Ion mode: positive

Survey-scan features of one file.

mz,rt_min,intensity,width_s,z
154.964,3.79,5.1e0,5,-
1795.344,3.80,4.5e1,3,-
1217.211,3.80,3.9e1,3,-
683.088,3.80,2.6e1,3,-
724.066,3.80,2.3e1,4,-
1773.468,3.80,2.2e1,4,-
580.600,3.81,3.0e1,5,-
682.089,3.81,2.3e1,4,-
318.029,3.81,1.8e1,6,-
338.548,3.81,3.3e1,6,-
318.210,3.81,1.9e1,5,-
587.474,3.81,1.4e1,4,-
112.956,3.81,8.0e0,3,-
556.078,3.82,5.1e0,5,-
207.068,3.83,2.0e1,4,-
111.982,3.84,1.0e1,7,-
407.155,3.84,9.9e0,4,-
156.971,3.86,8.9e0,5,-
112.022,3.86,7.1e0,4,-
117.938,3.86,5.9e0,4,-
597.143,3.86,4.3e1,4,-
263.138,3.86,7.1e0,4,-
102.012,3.86,6.1e0,4,-
1198.212,3.87,3.3e1,3,-
186.957,3.87,2.1e1,3,-
593.148,3.87,1.1e1,2,-
388.351,3.87,9.1e0,4,-
1183.226,3.89,4.5e1,4,-
637.106,3.92,6.1e0,4,-
614.618,3.93,3.6e1,3,-
616.072,3.93,1.6e1,3,-
325.060,3.93,8.9e0,3,-
448.099,3.94,9.1e0,3,-
787.218,3.95,3.4e1,4,-
153.126,3.95,1.6e1,4,-
145.938,3.95,1.4e1,5,-
130.968,3.96,4.3e1,18,-
186.959,3.97,2.2e1,6,-
100.509,3.97,9.0e0,6,-
640.278,3.97,2.4e1,3,-
